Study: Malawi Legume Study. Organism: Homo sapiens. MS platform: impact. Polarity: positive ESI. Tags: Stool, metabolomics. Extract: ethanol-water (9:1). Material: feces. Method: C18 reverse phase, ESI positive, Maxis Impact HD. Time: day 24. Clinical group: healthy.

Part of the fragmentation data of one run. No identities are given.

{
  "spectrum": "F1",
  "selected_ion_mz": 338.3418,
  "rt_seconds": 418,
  "mzs": [76.0379,85.0257,95.0826,99.1166,117.0717,124.0729,128.9507,135.1232,149.1377,159.0094,175.0799,177.1584,180.0862,209.1288,283.1671,293.1004,308.9010,311.1886,315.1939,321.1733,321.3201,325.1664,329.2010,330.1518,331.2134,336.3428,338.3441],
  "intensities": [9.57,7.66,12.92,12.92,9.57,13.88,11.00,12.44,15.79,8.13,11.48,14.83,10.53,11.96,8.61,12.44,9.09,30.15,8.13,9.57,8.61,13.39,19.62,11.96,8.61,11.00,100.00]
}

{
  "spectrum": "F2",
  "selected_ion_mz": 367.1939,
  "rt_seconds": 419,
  "mzs": [76.0411,95.0594,116.9709,149.1363,163.0409,171.0664,195.0443,197.0512,198.9988,211.0996,243.1054,247.1697,273.0826,299.1972,300.1974,301.2577,311.1328,312.2159,318.2057,324.3268,337.1400,351.3747,365.1256,365.2707,367.1955],
  "intensities": [3.78,4.86,6.12,3.78,3.42,4.14,3.60,3.60,3.60,4.32,4.14,3.78,6.48,2.88,3.42,3.96,3.78,5.22,4.14,3.60,4.32,3.96,11.51,10.25,100.00]
}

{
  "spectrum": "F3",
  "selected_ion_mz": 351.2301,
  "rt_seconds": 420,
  "mzs": [93.0721,96.0506,112.0312,115.0521,117.0685,119.0887,147.0864,150.9737,154.9419,168.0413,181.0935,184.0665,190.9960,197.0859,205.1186,240.1509,261.1198,287.1140,290.9333,307.1566,327.1636,329.1651,330.9435,331.2179,332.2918,349.2336,349.2736,351.2326],
  "intensities": [5.43,5.43,5.94,7.23,5.69,5.94,6.72,7.23,5.43,6.72,5.43,5.69,6.72,8.53,6.98,6.72,6.72,5.69,8.78,6.46,9.56,5.43,5.94,11.88,6.72,10.08,14.73,100.00]
}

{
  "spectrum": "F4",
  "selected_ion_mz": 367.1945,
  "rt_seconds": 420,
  "mzs": [132.9947,139.0088,169.0527,221.0645,231.1518,269.1497,274.8917,282.2809,291.1023,301.9620,315.7091,317.1957,331.2130,348.7687,359.2710,364.7432,365.1354,367.1945],
  "intensities": [5.07,4.35,6.04,3.86,5.55,11.35,4.11,4.11,5.55,5.55,8.22,5.07,6.52,5.07,5.80,4.83,19.08,100.00]
}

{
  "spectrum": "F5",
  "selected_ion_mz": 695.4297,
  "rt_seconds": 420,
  "mzs": [169.0571,173.0665,196.0397,197.0881,277.1125,304.2944,309.0840,316.0212,320.1269,367.1917,368.1983,369.2164,373.2160,383.1844,383.2580,385.2023,386.2092,407.7737,413.8288,464.9524,486.2241,523.5539,524.4918,552.5262,553.5406,554.5399,692.5303,693.5168],
  "intensities": [4.30,5.91,4.30,3.94,5.55,5.73,7.53,6.27,5.20,100.00,29.93,5.91,7.17,4.12,4.30,7.71,6.09,4.30,4.30,3.94,4.66,5.73,6.99,7.71,12.90,7.89,3.94,6.09]
}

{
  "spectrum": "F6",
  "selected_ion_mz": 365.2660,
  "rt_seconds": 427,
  "mzs": [84.0881,90.9777,109.0991,179.0583,192.9995,262.9857,281.1707,305.2478,308.3420,309.7139,318.2064,319.1760,319.2003,320.1975,323.1790,336.1931,337.1355,337.1780,337.2034,338.2191,343.2126,355.2114,358.1748,363.1845,365.2626],
  "intensities": [6.40,4.80,6.93,7.20,4.27,6.40,5.60,10.67,5.60,5.07,6.67,12.00,10.40,12.00,5.60,7.73,4.27,25.34,25.85,8.53,9.06,7.73,4.53,11.73,100.00]
}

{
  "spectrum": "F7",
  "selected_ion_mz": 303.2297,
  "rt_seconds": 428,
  "mzs": [109.0993,151.0738,163.1482,230.8682,251.2026,299.1927,301.1802,303.2313],
  "intensities": [5.43,5.68,6.17,4.44,6.42,5.68,6.17,100.00]
}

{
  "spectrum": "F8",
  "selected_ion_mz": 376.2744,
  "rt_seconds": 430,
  "mzs": [84.0880,97.0629,112.0293,115.0764,121.0638,125.1029,131.0008,135.1114,137.1210,138.0910,149.0116,151.0914,155.1441,223.0434,244.1447,265.2533,321.2073,322.2181,339.2188,339.2842,340.2372,340.2949,357.1905,357.2365,357.2983,358.2501,374.2812,376.2755],
  "intensities": [3.28,3.49,5.82,2.75,25.93,4.66,5.93,3.70,2.96,12.06,6.24,2.86,2.75,5.29,5.93,15.34,5.29,3.39,32.37,8.78,6.46,3.07,3.39,21.69,4.97,3.70,3.60,100.00]
}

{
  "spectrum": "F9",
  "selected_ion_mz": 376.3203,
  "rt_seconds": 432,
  "mzs": [105.0420,112.0191,121.0336,121.0633,138.0921,152.9749,161.0786,165.0834,183.0119,189.0082,189.9945,193.0514,225.0408,249.2230,261.1222,267.1036,281.3055,282.2413,283.2654,317.2097,335.1311,335.1610,337.1739,337.2053,339.0980,339.2842,352.1712,353.1786],
  "intensities": [12.37,11.29,12.90,100.00,35.47,12.90,18.82,12.90,11.29,12.37,12.37,17.74,13.44,11.83,18.27,12.37,11.29,12.37,13.44,13.44,13.98,19.36,13.44,25.81,12.90,13.98,11.29,12.90]
}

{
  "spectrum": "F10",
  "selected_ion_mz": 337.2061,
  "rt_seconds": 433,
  "mzs": [132.9949,143.0027,147.1370,151.1085,154.9989,155.1367,167.0006,168.8745,176.9899,186.9830,191.0022,191.0256,192.0037,192.0295,195.0685,211.0319,217.0097,229.0532,241.0289,243.0437,265.1165,266.0963,267.0909,269.0937,270.0815,283.1901,335.1702,337.2081],
  "intensities": [17.33,23.64,34.67,26.79,18.12,22.85,19.69,20.48,18.12,29.14,19.69,19.69,42.53,18.91,18.12,21.26,29.94,21.26,19.69,19.69,21.26,28.35,100.00,51.99,18.12,29.14,50.41,27.56]
}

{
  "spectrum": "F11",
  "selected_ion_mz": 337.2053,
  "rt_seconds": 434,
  "mzs": [121.1006,142.9999,153.0040,161.9846,164.9914,165.0995,169.0353,171.0149,174.9919,185.0075,189.0041,190.0110,197.0120,198.9960,204.8868,206.0630,265.0938,267.0911,269.0857,269.1077,270.1100,271.1015,299.2737,311.1174,322.1753,335.1573,335.2563,337.2095],
  "intensities": [33.78,25.67,32.43,33.78,21.63,25.67,31.08,36.48,43.25,33.78,70.26,31.08,39.18,24.33,22.98,39.18,29.74,31.08,45.95,100.00,27.02,27.02,28.37,24.33,41.88,51.35,29.74,39.18]
}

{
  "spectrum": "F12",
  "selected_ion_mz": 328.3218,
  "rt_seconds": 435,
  "mzs": [97.0992,109.1000,111.0398,114.0243,123.1094,136.1213,165.1062,199.1105,203.1112,207.1233,223.2456,231.9059,251.0746,282.2879,282.3191,288.1947,302.1141,303.9858,310.2860,311.2903,311.3274,312.2901,312.8658,326.2138,326.3089,326.3359,328.3230],
  "intensities": [3.43,10.60,5.08,2.54,2.84,3.73,3.43,4.48,3.13,2.69,4.78,2.54,3.43,2.54,2.84,4.33,2.98,2.39,4.18,4.18,4.63,3.73,3.58,3.73,2.98,4.18,100.00]
}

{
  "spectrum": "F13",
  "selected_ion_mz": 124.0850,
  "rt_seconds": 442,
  "mzs": [116.9705,124.0861],
  "intensities": [4.46,100.00]
}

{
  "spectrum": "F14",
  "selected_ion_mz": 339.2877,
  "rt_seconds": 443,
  "mzs": [83.0861,85.0997,125.0987,135.1138,174.9175,185.1622,189.1687,209.8820,211.0429,227.2038,245.2296,252.2180,279.2675,310.8967,320.2338,322.3261,332.2219,333.1653,335.2063,335.3300,337.1025,337.2003,337.2720,339.2862],
  "intensities": [1.60,1.00,1.05,1.60,1.95,3.21,1.90,1.05,0.95,1.20,1.15,0.90,1.10,1.10,1.10,1.75,0.95,1.00,0.85,0.85,22.11,0.85,10.83,100.00]
}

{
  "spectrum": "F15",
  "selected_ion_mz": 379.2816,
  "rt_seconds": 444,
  "mzs": [103.0408,118.0879,123.0437,148.0984,164.9702,168.9707,176.0023,183.9756,184.0739,186.9087,198.0673,215.1315,279.2924,294.8085,305.2468,308.8820,313.2030,331.2178,332.2211,335.1422,336.8796,338.1158,339.3363,353.2507,366.7956,369.2980,377.3238,379.2807],
  "intensities": [5.77,4.33,4.53,4.12,3.71,5.77,4.53,3.71,4.33,4.95,4.33,6.19,7.01,3.51,10.52,3.71,5.15,10.31,4.33,6.39,6.19,5.57,4.74,6.60,4.95,6.60,3.92,100.00]
}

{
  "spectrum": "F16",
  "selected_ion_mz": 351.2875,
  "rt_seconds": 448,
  "mzs": [351.1539,351.2294,351.2877],
  "intensities": [0.64,13.01,100.00]
}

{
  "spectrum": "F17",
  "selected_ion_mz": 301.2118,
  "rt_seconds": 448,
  "mzs": [83.0837,89.0568,97.0990,109.1045,113.0947,121.1037,124.1021,150.1209,178.1620,205.1264,239.2137,241.2525,254.9505,257.0448,257.2640,258.2090,258.2509,258.2905,275.2590,276.2636,277.2490,299.2606,301.2102],
  "intensities": [3.17,3.30,5.94,3.43,4.10,7.26,3.17,3.04,2.64,3.43,2.64,4.10,3.17,2.64,5.42,2.77,33.54,3.43,3.70,5.94,3.70,2.11,100.00]
}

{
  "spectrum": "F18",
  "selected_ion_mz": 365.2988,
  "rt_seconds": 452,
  "mzs": [119.0824,127.0792,145.0958,153.0646,171.0149,180.1104,181.0544,185.0793,229.1954,232.1249,247.2401,279.0706,286.8103,290.2578,305.2444,339.2250,362.9860,363.2529,365.3042],
  "intensities": [4.41,7.27,5.29,5.51,4.41,6.39,6.61,4.41,4.18,3.52,4.63,3.74,5.73,3.52,3.52,12.56,4.41,4.85,100.00]
}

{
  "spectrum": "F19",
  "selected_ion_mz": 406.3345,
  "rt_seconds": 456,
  "mzs": [166.0789,184.0744,209.1237,253.7863,264.2654,268.1093,277.1429,324.3015,340.2269,350.7011,357.2296,360.3259,365.1790,367.3287,387.3353],
  "intensities": [28.17,56.34,29.57,47.89,30.98,25.36,26.75,23.94,52.11,29.57,22.53,100.00,28.17,36.62,22.53]
}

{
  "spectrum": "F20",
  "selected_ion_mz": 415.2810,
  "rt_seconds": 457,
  "mzs": [86.8995,101.0413,123.0422,151.1148,155.0025,159.0023,161.0516,173.1291,174.9820,175.1455,189.0039,221.0778,222.8508,262.1498,263.2369,299.1515,310.8365,321.3242,327.2239,351.2725,369.0028,369.0838,374.3071,397.1876,413.1482,413.2461,413.3062,415.2788],
  "intensities": [23.41,6.35,9.36,8.70,8.36,8.03,11.04,7.69,6.69,8.70,14.38,8.03,7.69,6.69,13.05,6.35,5.69,6.02,26.10,9.03,13.71,5.69,6.69,7.36,6.02,8.36,6.35,100.00]
}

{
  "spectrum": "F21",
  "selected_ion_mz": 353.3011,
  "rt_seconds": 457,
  "mzs": [95.0158,101.0410,109.1022,112.0973,117.0705,119.0824,131.0781,163.0603,167.0869,169.0832,180.0797,180.1026,193.1921,215.0868,216.9274,222.1529,313.3092,331.3031,332.0483,332.2961,351.1842,351.2360,351.2923,353.3014],
  "intensities": [8.12,7.19,9.38,10.00,10.94,10.00,6.25,10.31,13.12,5.00,5.00,10.31,11.88,6.25,10.94,5.31,6.56,21.88,5.62,6.56,6.25,8.75,5.62,100.00]
}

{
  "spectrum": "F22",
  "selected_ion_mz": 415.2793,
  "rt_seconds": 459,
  "mzs": [80.9460,125.0875,132.0791,133.0205,140.0697,151.0345,151.0773,152.0795,163.0701,236.0959,259.1245,265.0652,294.3191,303.0851,327.2272,328.0903,328.2253,328.3402,329.2358,336.1786,345.2172,366.2886,393.0668,412.3652,413.1608,413.2050,415.2824],
  "intensities": [11.27,5.76,6.00,26.15,5.04,6.95,5.51,6.71,5.28,5.04,5.76,4.80,5.04,4.08,59.47,5.04,8.39,7.43,5.51,4.08,4.32,5.28,8.15,6.00,7.43,6.95,100.00]
}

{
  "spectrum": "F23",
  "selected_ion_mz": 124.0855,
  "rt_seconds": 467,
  "mzs": [107.0611,116.9474,124.0877],
  "intensities": [3.62,3.42,100.00]
}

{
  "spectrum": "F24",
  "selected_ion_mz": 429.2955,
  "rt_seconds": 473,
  "mzs": [121.1092,134.1013,147.0383,147.0770,148.0199,158.9678,165.0921,191.1428,217.0959,226.9569,244.8420,269.1924,281.9911,296.0816,327.2302,328.2365,329.2098,364.2803,371.1606,408.3894,409.1444,409.3896,426.4123,427.2786,427.3471,427.4119,429.2935],
  "intensities": [4.11,4.98,20.57,3.68,4.54,4.33,7.57,4.98,4.76,3.46,5.63,4.33,5.19,4.76,21.64,5.84,5.84,5.19,7.79,4.98,4.11,5.84,5.19,3.68,6.27,3.68,100.00]
}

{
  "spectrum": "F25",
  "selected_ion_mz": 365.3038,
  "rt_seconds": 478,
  "mzs": [90.9668,90.9771,97.1002,99.1151,122.1002,123.1118,173.1324,184.0728,184.8848,226.9559,227.9641,239.1696,245.2170,263.1635,297.1957,306.1285,324.9618,337.8909,365.3047],
  "intensities": [8.08,6.88,7.48,8.08,4.79,6.29,5.09,5.99,5.99,5.09,5.39,8.98,5.69,4.79,5.39,5.69,6.88,4.79,100.00]
}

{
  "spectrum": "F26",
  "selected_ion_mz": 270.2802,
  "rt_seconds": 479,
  "mzs": [83.0763,184.8913,214.1107,215.9625,251.1620,270.2817],
  "intensities": [5.57,5.57,6.50,4.95,4.95,100.00]
}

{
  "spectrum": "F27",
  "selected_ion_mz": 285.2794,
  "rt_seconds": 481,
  "mzs": [75.0393,79.0525,80.9469,83.0850,91.0652,103.0749,109.1026,121.1016,136.1228,137.1355,139.1064,149.1333,150.1397,152.0563,163.1464,204.8952,217.0965,223.2006,226.9242,227.1329,233.2132,234.9077,248.2223,267.2805,285.2760],
  "intensities": [6.21,8.17,5.55,9.80,13.40,16.66,9.15,7.84,11.11,6.21,10.78,6.54,10.13,5.88,11.11,6.54,6.54,10.46,5.55,8.50,7.84,6.86,7.84,5.88,100.00]
}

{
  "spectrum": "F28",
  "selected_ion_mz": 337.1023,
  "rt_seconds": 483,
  "mzs": [196.8672,249.0986,276.1738,308.8866,317.3032,318.3004,321.3097,335.1862,335.2672,335.3059],
  "intensities": [35.72,30.01,30.01,30.01,100.00,24.29,30.01,30.01,27.14,74.29]
}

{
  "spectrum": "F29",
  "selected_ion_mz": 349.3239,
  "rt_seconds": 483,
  "mzs": [138.0820,148.0430,184.0744,206.0442,216.9113,218.2034,230.1444,239.0692,331.0958,331.3317,332.3154,347.3476,349.3228],
  "intensities": [5.88,7.49,4.81,9.63,5.08,5.35,7.22,5.08,5.08,7.22,6.41,5.08,100.00]
}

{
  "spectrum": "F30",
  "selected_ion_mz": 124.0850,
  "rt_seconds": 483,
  "mzs": [74.9341,83.0586,84.0484,84.9610,107.0597,115.9674,116.9796,124.0867],
  "intensities": [3.07,6.58,6.14,7.17,6.43,5.41,3.95,100.00]
}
